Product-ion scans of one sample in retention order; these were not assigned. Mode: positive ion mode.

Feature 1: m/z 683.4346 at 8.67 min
| mz | Height |
| :-: | :-: |
| 683.4313 | 999 |
| 681.9301 | 9 |
| 681.4686 | 96 |
| 681.3077 | 8 |
| 681.2813 | 6 |
| 680.5053 | 137 |
| 680.3316 | 9 |
| 679.4985 | 69 |
| 597.2839 | 10 |
| 529.3604 | 7 |
| 403.2159 | 7 |
| 331.1629 | 7 |
| 305.2457 | 8 |
| 291.2348 | 17 |
| 264.2644 | 6 |
| 247.2070 | 8 |
| 209.1150 | 9 |
| 199.1018 | 10 |
| 177.1146 | 15 |
| 165.0859 | 8 |
| 149.0990 | 8 |
| 147.0883 | 8 |
| 133.0883 | 11 |
| 121.0608 | 5 |

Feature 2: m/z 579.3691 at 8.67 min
| mz | Height |
| :-: | :-: |
| 579.3658 | 999 |
| 577.4427 | 129 |
| 577.4016 | 163 |
| 577.2739 | 23 |
| 576.4211 | 142 |
| 575.4417 | 28 |
| 564.5361 | 48 |
| 515.4120 | 26 |
| 455.3398 | 67 |
| 452.2314 | 25 |
| 441.3280 | 90 |
| 339.1470 | 24 |
| 331.2063 | 26 |
| 316.1901 | 41 |
| 315.1793 | 344 |
| 305.2476 | 58 |
| 291.2379 | 78 |
| 287.1627 | 28 |
| 271.1518 | 29 |
| 261.2223 | 41 |
| 247.2043 | 34 |
| 228.1396 | 29 |
| 227.1337 | 25 |
| 219.2201 | 27 |
| 209.1159 | 123 |
| 193.1299 | 25 |
| 177.1092 | 33 |
| 165.0911 | 211 |
| 163.1120 | 24 |
| 142.1250 | 22 |
| 133.0876 | 103 |
| 122.0775 | 28 |
| 121.0704 | 68 |
| 121.0529 | 36 |

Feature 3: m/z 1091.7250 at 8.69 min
| mz | Height |
| :-: | :-: |
| 1091.7257 | 999 |
| 1089.7137 | 24 |
| 1088.7634 | 8 |
| 1087.7245 | 6 |
| 955.7001 | 5 |
| 810.5717 | 7 |

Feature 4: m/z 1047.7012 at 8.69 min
| mz | Height |
| :-: | :-: |
| 1047.6980 | 999 |
| 1045.7068 | 14 |
| 1045.6586 | 14 |
| 1044.7299 | 9 |
| 1043.7225 | 13 |

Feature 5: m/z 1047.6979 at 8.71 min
| mz | Height |
| :-: | :-: |
| 1047.6982 | 999 |
| 1045.6891 | 14 |
| 1043.7382 | 7 |
| 1043.6868 | 7 |

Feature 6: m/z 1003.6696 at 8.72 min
| mz | Height |
| :-: | :-: |
| 1003.6699 | 999 |
| 1001.6564 | 13 |
| 1000.6942 | 11 |
| 999.6703 | 9 |

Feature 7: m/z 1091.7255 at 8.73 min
| mz | Height |
| :-: | :-: |
| 1091.7244 | 999 |
| 1089.6941 | 50 |
| 1089.5984 | 23 |
| 1089.4869 | 9 |
| 1088.7096 | 10 |
| 1088.6451 | 9 |
| 1087.8059 | 9 |
| 1087.7335 | 12 |
| 1004.6878 | 20 |
| 1003.6808 | 22 |
| 960.6296 | 12 |
| 959.6486 | 12 |
| 955.6575 | 9 |
| 832.1690 | 8 |
| 810.5898 | 13 |
| 808.5660 | 8 |
| 751.5355 | 10 |
| 750.5723 | 8 |
| 469.3291 | 10 |
| 291.2037 | 10 |
| 226.9615 | 13 |
| 184.0790 | 11 |
| 153.1330 | 8 |
| 146.9863 | 10 |

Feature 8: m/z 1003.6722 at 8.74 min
| mz | Height |
| :-: | :-: |
| 1003.6714 | 999 |
| 1001.6541 | 17 |
| 1000.7070 | 7 |
| 999.6909 | 9 |

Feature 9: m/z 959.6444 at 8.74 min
| mz | Height |
| :-: | :-: |
| 959.6440 | 999 |
| 957.6372 | 20 |
| 956.6846 | 14 |
| 955.6794 | 13 |
| 184.0778 | 8 |

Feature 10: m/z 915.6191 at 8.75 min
| mz | Height |
| :-: | :-: |
| 915.6170 | 999 |
| 913.6027 | 47 |
| 912.6482 | 45 |
| 911.6423 | 42 |
| 469.3296 | 14 |

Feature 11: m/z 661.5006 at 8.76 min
| mz | Height |
| :-: | :-: |
| 661.4991 | 999 |
| 659.5888 | 7 |
| 659.4955 | 28 |
| 659.3920 | 13 |
| 658.4637 | 8 |
| 658.3929 | 7 |
| 603.4702 | 5 |
| 595.3861 | 16 |
| 595.3094 | 6 |
| 521.3309 | 7 |
| 435.2241 | 5 |
| 419.2945 | 5 |
| 346.7206 | 5 |
| 291.2379 | 7 |
| 271.1536 | 8 |
| 262.1103 | 6 |
| 259.1144 | 8 |
| 247.2124 | 9 |
| 227.1234 | 6 |
| 199.0986 | 7 |
| 189.0573 | 5 |
| 184.8842 | 6 |
| 171.0596 | 9 |
| 127.0382 | 19 |

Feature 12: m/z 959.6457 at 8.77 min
| mz | Height |
| :-: | :-: |
| 959.6454 | 999 |
| 957.6263 | 16 |
| 956.6659 | 8 |
| 955.6800 | 9 |

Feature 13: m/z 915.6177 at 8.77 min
| mz | Height |
| :-: | :-: |
| 915.6169 | 999 |
| 913.6154 | 20 |
| 912.6486 | 15 |
| 912.5576 | 6 |
| 911.6525 | 11 |

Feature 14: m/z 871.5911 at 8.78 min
| mz | Height |
| :-: | :-: |
| 871.5914 | 999 |
| 869.5909 | 57 |
| 869.3887 | 6 |
| 868.6160 | 65 |
| 867.6141 | 68 |
| 811.5928 | 6 |
| 810.5819 | 5 |
| 226.9470 | 9 |
| 184.0748 | 9 |

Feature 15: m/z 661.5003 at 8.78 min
| mz | Height |
| :-: | :-: |
| 661.5013 | 999 |
| 659.9147 | 9 |
| 659.4692 | 22 |
| 659.3875 | 11 |
| 658.3891 | 5 |
| 640.4141 | 6 |
| 605.4604 | 6 |
| 595.3773 | 9 |
| 559.4382 | 8 |
| 539.5576 | 6 |
| 521.4907 | 6 |
| 521.3488 | 5 |
| 495.2712 | 6 |
| 484.3443 | 7 |
| 463.3047 | 7 |
| 363.2301 | 5 |
| 333.2131 | 5 |
| 262.9485 | 6 |
| 261.1444 | 5 |
| 230.1096 | 6 |
| 215.0991 | 6 |
| 191.1473 | 5 |
| 171.0737 | 10 |
| 155.0703 | 12 |
| 139.0831 | 6 |

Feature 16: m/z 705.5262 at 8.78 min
| mz | Height |
| :-: | :-: |
| 705.5281 | 999 |
| 703.4966 | 33 |
| 702.4998 | 11 |
| 701.4738 | 6 |
| 690.8018 | 6 |
| 666.5051 | 5 |
| 646.3185 | 7 |
| 640.3922 | 10 |
| 639.4709 | 5 |
| 639.4082 | 43 |
| 600.4918 | 5 |
| 566.3726 | 5 |
| 535.3005 | 5 |
| 469.3365 | 7 |
| 439.3759 | 5 |
| 394.3335 | 7 |
| 377.8673 | 6 |
| 294.1736 | 5 |
| 271.1211 | 9 |
| 247.1991 | 7 |
| 226.9481 | 7 |
| 223.1977 | 5 |
| 218.0642 | 7 |
| 217.0687 | 5 |
| 209.0421 | 6 |
| 200.9522 | 5 |
| 184.0742 | 16 |
| 173.1562 | 5 |
| 171.0683 | 6 |
| 168.0615 | 6 |
| 155.0711 | 8 |
| 133.0839 | 6 |
| 127.0417 | 5 |

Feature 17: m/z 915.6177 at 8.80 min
| mz | Height |
| :-: | :-: |
| 915.6182 | 999 |
| 913.6027 | 16 |
| 912.6479 | 9 |
| 911.6306 | 8 |

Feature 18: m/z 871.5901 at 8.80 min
| mz | Height |
| :-: | :-: |
| 871.5905 | 999 |
| 869.5875 | 22 |
| 868.6219 | 19 |
| 867.6025 | 14 |

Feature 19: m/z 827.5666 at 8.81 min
| mz | Height |
| :-: | :-: |
| 827.5643 | 999 |
| 825.5679 | 64 |
| 825.3641 | 6 |
| 824.5956 | 102 |
| 824.4463 | 7 |
| 823.5872 | 78 |
| 823.4869 | 11 |
| 823.4106 | 5 |
| 766.5461 | 5 |
| 184.0741 | 26 |

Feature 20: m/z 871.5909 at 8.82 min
| mz | Height |
| :-: | :-: |
| 871.5916 | 999 |
| 869.5897 | 13 |
| 868.6249 | 11 |
| 867.6164 | 12 |

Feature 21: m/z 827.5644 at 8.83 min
| mz | Height |
| :-: | :-: |
| 827.5645 | 999 |
| 825.5649 | 24 |
| 824.5872 | 31 |
| 824.4841 | 6 |
| 823.5898 | 29 |

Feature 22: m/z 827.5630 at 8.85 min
| mz | Height |
| :-: | :-: |
| 827.5645 | 999 |
| 825.5554 | 15 |
| 824.5949 | 16 |
| 823.5903 | 14 |

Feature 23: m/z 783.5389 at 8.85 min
| mz | Height |
| :-: | :-: |
| 783.5376 | 999 |
| 781.5224 | 43 |
| 781.1935 | 8 |
| 780.5669 | 54 |
| 779.5684 | 46 |
| 185.0782 | 5 |
| 184.0751 | 161 |

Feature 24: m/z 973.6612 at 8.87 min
| mz | Height |
| :-: | :-: |
| 973.6583 | 999 |
| 971.6353 | 43 |
| 971.5515 | 12 |
| 971.3368 | 6 |
| 970.6572 | 11 |
| 970.5435 | 15 |
| 969.7133 | 15 |
| 969.6500 | 13 |
| 916.5950 | 8 |
| 915.5662 | 6 |
| 887.5745 | 7 |
| 816.5133 | 6 |
| 810.6182 | 11 |
| 809.5768 | 8 |
| 784.5449 | 6 |
| 639.4044 | 8 |
| 604.5667 | 6 |
| 591.3486 | 7 |
| 569.3655 | 10 |
| 441.1374 | 6 |
| 341.2762 | 9 |
| 306.2511 | 7 |
| 275.2406 | 7 |
| 262.2414 | 8 |
| 227.1889 | 7 |
| 226.9530 | 14 |

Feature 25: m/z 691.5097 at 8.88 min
| mz | Height |
| :-: | :-: |
| 691.5108 | 999 |
| 689.4999 | 379 |
| 689.3815 | 31 |
| 689.3349 | 12 |
| 647.4487 | 28 |
| 199.0897 | 12 |

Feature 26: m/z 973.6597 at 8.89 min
| mz | Height |
| :-: | :-: |
| 973.6637 | 999 |
| 972.0298 | 6 |
| 971.6534 | 28 |
| 971.5851 | 10 |
| 971.5451 | 8 |
| 971.3054 | 7 |
| 970.7062 | 9 |
| 970.6613 | 6 |
| 970.5904 | 7 |
| 969.6788 | 14 |
| 916.6347 | 7 |
| 810.5906 | 18 |
| 809.5820 | 6 |
| 766.6060 | 8 |
| 571.2934 | 6 |
| 569.3820 | 17 |
| 531.9619 | 7 |
| 448.7924 | 6 |
| 445.3045 | 8 |
| 379.2088 | 7 |
| 352.8754 | 6 |
| 299.1837 | 7 |
| 276.1900 | 6 |
| 267.2192 | 6 |
| 260.1675 | 8 |
| 230.1629 | 6 |
| 226.9632 | 7 |
| 220.0679 | 6 |
| 155.0024 | 6 |
| 146.9840 | 19 |
| 134.0978 | 6 |
| 131.0756 | 10 |
| 104.1085 | 6 |

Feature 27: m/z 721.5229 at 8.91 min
| mz | Height |
| :-: | :-: |
| 721.5211 | 999 |
| 719.5565 | 26 |
| 719.5059 | 23 |
| 719.3773 | 5 |
| 718.5428 | 6 |
| 718.4881 | 10 |
| 717.5116 | 14 |
| 419.2762 | 16 |
| 307.2279 | 9 |
| 291.2309 | 10 |
| 278.2117 | 6 |
| 226.9568 | 5 |
| 199.0965 | 6 |
| 184.0749 | 14 |

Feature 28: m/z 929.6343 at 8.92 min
| mz | Height |
| :-: | :-: |
| 929.6359 | 999 |
| 927.7130 | 8 |
| 927.6228 | 34 |
| 927.3923 | 8 |
| 926.6677 | 9 |
| 926.6071 | 8 |
| 925.6593 | 7 |
| 925.5590 | 5 |
| 872.6174 | 5 |
| 871.5869 | 8 |
| 726.9501 | 5 |
| 507.2859 | 5 |
| 483.3326 | 5 |
| 419.2873 | 6 |
| 419.2521 | 5 |
| 374.2148 | 5 |
| 352.9017 | 5 |
| 293.2461 | 5 |
| 292.2297 | 7 |
| 285.1869 | 5 |
| 226.9551 | 6 |
| 185.8904 | 6 |
| 184.0780 | 20 |
| 134.0680 | 5 |
| 131.0750 | 5 |
| 124.0902 | 8 |

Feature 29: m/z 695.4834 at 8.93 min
| mz | Height |
| :-: | :-: |
| 695.4833 | 999 |
| 693.5020 | 31 |
| 693.4689 | 39 |
| 692.5115 | 79 |
| 692.3669 | 6 |
| 691.5150 | 20 |
| 639.4103 | 5 |
| 569.3445 | 5 |

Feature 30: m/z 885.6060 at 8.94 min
| mz | Height |
| :-: | :-: |
| 885.6046 | 999 |
| 883.5986 | 50 |
| 883.4796 | 8 |
| 882.6450 | 13 |
| 881.6225 | 11 |
| 881.5425 | 6 |
| 827.5548 | 6 |
| 684.4258 | 6 |
| 543.4497 | 6 |
| 337.1087 | 6 |
| 305.9890 | 8 |
| 273.1019 | 8 |
| 226.9321 | 8 |
| 218.9167 | 7 |
| 216.9170 | 6 |
| 199.0889 | 5 |
| 131.0792 | 7 |

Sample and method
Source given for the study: animalia
MS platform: maXis
Preparation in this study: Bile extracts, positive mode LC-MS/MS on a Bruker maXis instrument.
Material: bile
Method: positive mode LC-MS/MS, maXis
Title: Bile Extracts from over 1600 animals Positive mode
